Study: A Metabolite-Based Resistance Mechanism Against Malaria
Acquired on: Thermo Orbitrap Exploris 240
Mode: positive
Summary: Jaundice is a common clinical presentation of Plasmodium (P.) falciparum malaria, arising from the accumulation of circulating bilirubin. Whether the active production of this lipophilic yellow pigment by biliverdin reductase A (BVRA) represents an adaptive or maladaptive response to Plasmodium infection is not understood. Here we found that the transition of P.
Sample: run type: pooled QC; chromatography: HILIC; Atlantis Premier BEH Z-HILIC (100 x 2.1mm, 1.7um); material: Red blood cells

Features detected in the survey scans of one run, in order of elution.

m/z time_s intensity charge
192.0615 1003 2.2e5 -
760.3974 1003 2.1e5 -
849.3282 1003 1.8e5 -
806.6283 1003 1.8e5 -
845.5497 1003 1.7e5 -
837.3309 1003 1.7e5 -
846.5506 1003 1.7e5 -
423.9542 1003 1.5e5 -
73.5316 1003 1.4e5 -
155.0299 1004 5.8e5 -
893.3498 1004 5.7e5 -
843.6097 1004 5.6e5 3
893.4676 1004 5.1e5 -
842.9436 1004 4.6e5 -
241.9992 1004 4.3e5 -
797.9465 1004 4.2e5 -
799.6298 1004 4.2e5 -
759.5004 1004 3.9e5 -
758.2499 1004 3.1e5 -
337.9688 1004 2.8e5 1
839.9986 1004 2.5e5 -
803.5731 1004 2.5e5 -
800.6829 1004 2.2e5 -
805.4181 1004 2.2e5 -
94.0448 1004 2.1e5 -
896.2896 1004 2.0e5 -
847.8824 1004 1.9e5 -
894.6411 1004 1.7e5 -
146.0296 1004 1.3e5 -
225.9862 1004 1.3e5 -
243.9968 1004 1.2e5 -
847.1586 1004 1.1e5 -
889.7033 1005 5.6e5 -
758.3494 1005 5.5e5 -
893.4088 1005 4.5e5 -
758.6490 1005 3.7e5 -
841.9437 1005 3.5e5 -
838.1060 1005 2.5e5 -
848.4928 1005 2.0e5 1
849.9984 1005 1.8e5 -
800.8931 1005 1.7e5 -
309.9739 1005 1.5e5 -
798.9984 1005 1.4e5 -
896.1733 1005 1.4e5 -
849.0503 1005 1.4e5 -
291.9759 1005 1.3e5 -
843.4987 1006 5.9e5 3
842.8880 1006 5.5e5 -
843.7200 1006 5.3e5 -
894.5832 1006 3.3e5 -
841.8887 1006 3.0e5 -
794.9457 1006 3.0e5 -
845.1637 1006 2.8e5 -
895.9966 1006 2.4e5 -
801.9441 1006 2.3e5 -
843.1640 1006 2.2e5 -
111.0092 1006 2.2e5 -
846.3842 1006 2.2e5 3
793.9447 1006 2.2e5 -
840.1092 1006 1.7e5 -
892.7037 1006 1.7e5 -
842.8324 1007 5.6e5 -
891.7626 1007 3.8e5 -
891.3514 1007 3.6e5 -
845.3288 1007 2.6e5 -
894.7617 1007 2.6e5 -
760.4500 1007 2.6e5 -
857.1672 1007 2.3e5 -
760.5995 1007 1.7e5 -
895.9371 1007 1.7e5 -
756.5494 1007 1.6e5 -
845.4410 1007 1.3e5 3
758.3999 1008 5.7e5 -
842.2767 1008 5.4e5 -
758.4994 1008 4.1e5 -
758.5501 1008 3.9e5 -
228.1953 1008 3.8e5 -
893.5847 1008 3.6e5 -
846.1611 1008 3.5e5 -
798.6312 1008 3.3e5 -
839.3869 1008 3.0e5 -
838.2754 1008 3.0e5 -
805.5803 1008 2.8e5 -
839.6641 1008 2.5e5 -
796.5250 1008 2.3e5 -
844.2183 1008 2.1e5 -
723.3825 1008 1.9e5 -
758.0505 1008 1.8e5 -
757.7015 1008 1.7e5 -
838.3859 1008 1.7e5 -
795.2596 1008 1.7e5 -
795.6829 1008 1.6e5 -
802.7846 1008 1.6e5 -
277.1578 1008 1.5e5 -
848.1067 1008 1.5e5 -
845.9408 1008 1.3e5 -
795.9975 1009 4.0e5 -
891.7044 1009 3.8e5 -
758.1994 1009 3.1e5 2
797.8410 1009 3.0e5 -
722.2862 1009 2.6e5 -
894.5253 1009 2.0e5 -
857.7688 1009 1.8e5 -
846.9974 1009 1.7e5 2
888.5262 1009 1.3e5 -
798.5781 1010 3.9e5 -
723.2871 1010 2.0e5 -
845.3827 1010 1.5e5 -
891.4106 1010 1.3e5 -
838.7195 1011 3.4e5 -
794.1034 1011 3.0e5 -
894.4665 1011 2.9e5 -
796.4732 1011 2.8e5 -
837.9395 1011 2.4e5 -
894.6445 1011 1.9e5 -
798.5253 1012 3.0e5 -
837.2737 1012 2.2e5 -
803.4677 1012 1.5e5 -
838.4974 1012 1.3e5 -
755.3969 1012 1.3e5 -
793.4182 1012 1.2e5 -
798.0519 1013 5.8e5 -
847.9400 1013 2.1e5 -
756.5012 1013 2.1e5 -
893.7006 1013 2.9e5 1
794.8926 1013 2.6e5 -
892.4685 1013 2.4e5 -
838.5518 1013 1.9e5 -
795.1031 1013 1.8e5 -
801.1531 1013 1.7e5 -
772.4047 1013 1.5e5 -
846.5514 1013 1.5e5 -
795.8386 1013 1.1e5 -
846.8290 1014 3.2e5 -
136.0615 1014 1.1e5 -
894.0538 1015 2.3e5 -
795.9477 1015 1.7e5 -
802.3666 1015 1.6e5 -
845.2185 1015 1.5e5 -
803.4197 1015 1.3e5 -
850.2249 1016 2.9e5 -
759.6518 1016 2.6e5 -
858.3940 1016 2.6e5 -
889.5271 1016 1.8e5 -
896.5832 1016 1.6e5 -
846.1621 1016 1.4e5 -
759.1505 1016 1.2e5 -
839.1634 1017 2.6e5 -
805.6350 1017 2.3e5 -
797.6326 1017 2.2e5 -
798.9987 1017 2.1e5 -
721.5260 1017 1.8e5 -
892.7603 1017 1.7e5 -
793.8405 1017 1.5e5 -
893.7580 1018 2.6e5 -
858.2818 1018 2.6e5 -
838.6088 1018 2.0e5 -
756.3499 1018 1.6e5 -
895.6403 1018 1.3e5 -
795.1552 1018 1.0e5 -
841.9991 1019 2.7e5 -
759.2003 1019 2.6e5 -
721.0490 1019 2.4e5 -
799.7336 1019 2.3e5 -
839.4427 1019 2.1e5 -
805.4759 1019 2.0e5 -
894.3484 1019 1.9e5 -
885.4654 1019 1.6e5 -
184.0729 1019 1.5e5 -
765.4541 1019 1.1e5 -
795.7367 1019 1.1e5 -
849.1625 1019 1.1e5 -
890.1165 1020 2.7e5 -
893.8768 1020 2.2e5 -
887.5250 1020 1.9e5 -
795.2610 1020 1.2e5 -
844.3843 1021 3.0e5 1
797.5803 1021 2.7e5 -
799.9964 1021 2.6e5 -
794.6295 1021 1.8e5 -
837.8310 1021 1.6e5 -
225.1263 1021 1.6e5 -
721.5729 1021 1.3e5 -
838.2215 1022 3.6e5 1
844.5507 1022 3.2e5 -
794.0511 1022 3.1e5 1
839.7212 1022 2.9e5 -
893.9947 1022 2.8e5 -
795.5783 1022 2.1e5 -
805.7402 1022 2.1e5 -
894.2894 1022 2.1e5 -
723.4301 1022 1.8e5 -
795.8400 1022 1.7e5 -
846.2200 1022 1.7e5 -
847.1074 1022 1.4e5 -
896.7024 1022 1.3e5 -
888.6438 1022 1.2e5 -
801.1032 1022 9.2e4 -
721.2397 1023 5.6e5 -
887.9970 1023 3.0e5 -
888.3509 1023 2.6e5 -
802.1022 1023 2.5e5 -
795.1051 1023 2.3e5 -
839.8876 1023 2.1e5 3
793.9968 1023 2.0e5 -
858.5043 1023 2.0e5 -
837.1633 1023 1.9e5 -
846.6625 1023 1.7e5 -
760.1469 1023 1.6e5 -
893.6442 1023 1.2e5 -
151.0961 1023 1.1e5 -
838.8317 1024 4.9e5 -
857.3682 1024 4.9e5 -
758.1002 1024 3.8e5 -
799.0514 1024 3.8e5 -
842.0544 1024 3.7e5 -
891.6455 1024 3.3e5 -
797.8946 1024 3.3e5 -
839.0535 1024 3.3e5 -
840.7223 1024 3.1e5 -
802.5230 1024 2.5e5 -
798.8391 1024 2.4e5 -
891.3533 1024 2.3e5 -
795.3149 1024 2.2e5 -
795.4722 1024 1.8e5 -
892.4690 1024 1.8e5 -
896.4667 1024 1.6e5 -
192.9758 1024 9.2e4 -
799.2113 1024 5.7e5 -
721.2873 1024 5.4e5 -
858.1706 1024 2.7e5 -
772.5047 1024 2.4e5 -
887.2907 1024 2.3e5 -
779.8815 1024 2.0e5 -
794.3143 1024 1.8e5 -
888.5270 1024 1.8e5 -
885.5816 1024 1.7e5 -
858.5618 1024 1.6e5 -
721.3826 1025 4.7e5 -
796.0522 1025 3.1e5 -
841.9437 1025 2.8e5 -
846.6068 1025 2.5e5 -
887.5846 1025 2.3e5 1
837.4978 1025 2.1e5 -
794.1562 1025 2.1e5 -
888.8799 1025 1.7e5 -
838.4420 1025 1.6e5 3
889.2333 1025 1.2e5 -
93.4574 1025 8.4e4 -
796.2628 1026 5.1e5 -
757.6515 1026 4.2e5 -
838.1069 1026 4.0e5 1
844.4403 1026 3.4e5 -
843.3303 1026 3.3e5 -
844.2196 1026 3.2e5 -
800.4183 1026 2.5e5 -
794.2083 1026 2.5e5 -
795.6308 1026 2.1e5 -
759.0990 1026 1.9e5 -
88.5562 1026 1.7e5 -
843.1653 1026 1.7e5 -
88.5738 1026 1.6e5 -
800.6826 1026 1.5e5 -
759.7006 1026 1.4e5 -
889.7631 1027 3.8e5 -
844.6069 1027 3.2e5 -
800.2076 1027 2.6e5 -
797.8426 1027 2.6e5 -
805.5817 1027 2.5e5 -
795.0002 1027 2.5e5 -
93.4821 1027 2.4e5 -
891.4103 1027 2.1e5 -
756.4498 1027 2.0e5 -
755.0489 1027 2.0e5 -
888.9991 1027 1.7e5 -
848.0528 1027 1.3e5 -
688.4566 1027 1.2e5 -
842.6655 1028 5.8e5 -
759.2509 1028 3.6e5 -
797.6839 1028 3.3e5 -
887.4672 1028 2.8e5 -
723.2402 1028 2.7e5 -
850.5584 1028 2.4e5 -
887.1740 1028 2.3e5 -
805.5295 1028 1.7e5 -
887.8195 1028 1.5e5 -
836.3294 1028 1.4e5 -
799.1054 1029 4.2e5 -
757.0005 1029 3.7e5 -
893.8187 1029 3.0e5 -
844.1619 1029 2.7e5 -
840.8885 1029 2.7e5 -
891.4689 1029 2.3e5 -
837.8862 1029 2.1e5 -
887.2323 1029 2.0e5 -
846.9969 1029 2.0e5 -
837.2195 1029 2.0e5 -
846.9404 1029 2.0e5 -
779.3353 1029 2.0e5 -
758.6004 1029 1.8e5 -
93.4945 1029 1.8e5 -
795.4201 1029 1.6e5 -
845.6611 1029 1.5e5 -
151.0962 1029 1.1e5 -
794.6300 1030 2.8e5 -
813.2148 1030 2.6e5 -
837.9974 1030 2.6e5 -
839.7766 1030 2.6e5 -
843.2743 1030 2.4e5 -
795.9986 1030 1.9e5 -
892.8793 1030 1.7e5 -
895.7594 1030 1.7e5 -
755.2485 1030 1.6e5 -
795.0523 1030 1.4e5 -
795.2091 1030 1.4e5 -
894.4062 1031 2.8e5 -
721.5266 1031 2.7e5 -
896.8189 1031 2.2e5 -
837.7748 1031 1.8e5 -
758.2008 1031 1.6e5 -
796.5786 1031 1.5e5 -
887.7609 1031 1.4e5 -
759.8977 1031 1.4e5 2
98.9679 1031 1.2e5 -
840.2761 1032 5.0e5 -
838.8870 1032 4.4e5 -
887.4076 1032 4.2e5 -
894.2305 1032 3.4e5 -
850.4480 1032 3.3e5 -
891.5279 1032 3.2e5 -
794.7362 1032 3.2e5 -
795.4725 1032 3.0e5 -
844.7182 1032 2.9e5 -
794.5775 1032 2.6e5 -
756.4001 1032 2.2e5 -
845.0520 1032 2.0e5 -
838.3857 1032 1.7e5 -
714.7251 1032 1.7e5 -
858.0588 1032 1.6e5 -
888.8213 1032 1.5e5 -
793.2067 1032 1.5e5 -
846.5510 1032 1.5e5 3
845.2209 1032 1.2e5 -
757.0508 1033 5.6e5 2
796.7372 1033 4.9e5 -
889.8217 1033 4.7e5 -
798.0529 1033 4.4e5 -
171.1488 1033 2.7e5 -
846.7743 1033 2.6e5 2
759.1503 1033 2.6e5 -
800.3121 1033 2.3e5 -
93.4883 1033 2.3e5 -
894.5252 1033 2.2e5 -
839.5534 1033 2.0e5 -
850.5039 1033 2.0e5 -
793.8933 1033 1.9e5 -
843.1629 1033 1.9e5 -
894.5828 1033 1.9e5 -
88.5621 1033 1.8e5 -
802.3659 1033 1.8e5 -
802.3139 1033 1.5e5 -
723.4308 1033 1.4e5 -
887.8785 1033 1.4e5 -
88.5796 1033 1.4e5 -
88.5504 1033 1.1e5 -
797.5269 1034 5.1e5 -
893.9357 1034 3.1e5 -
888.4677 1034 2.7e5 1
843.9992 1034 2.7e5 3
858.3366 1034 2.6e5 -
799.7348 1034 2.4e5 -
846.7188 1034 2.2e5 3
839.4979 1034 1.8e5 -
800.6295 1034 1.7e5 -
756.5507 1034 1.6e5 -
839.9414 1034 1.5e5 -
845.7740 1034 1.0e5 -
840.6103 1035 4.0e5 3
888.0564 1035 3.6e5 -
838.0530 1035 3.1e5 2
799.9444 1035 2.8e5 -
800.0493 1035 2.7e5 -
889.5266 1035 2.0e5 -
887.3498 1035 2.0e5 -
798.5787 1035 1.9e5 -
847.8866 1035 1.8e5 -
802.1550 1035 1.8e5 -
779.8820 1035 1.7e5 -
893.7602 1035 1.6e5 -
793.8384 1035 1.5e5 -
755.1508 1035 1.5e5 -
885.5227 1035 1.5e5 -
897.1669 1035 1.3e5 -
813.3724 1035 1.1e5 -
840.1656 1035 4.2e5 3
891.2939 1035 4.1e5 -
888.2915 1035 4.0e5 -
890.0587 1035 3.8e5 -
843.4426 1035 3.7e5 -
888.9374 1035 3.5e5 -
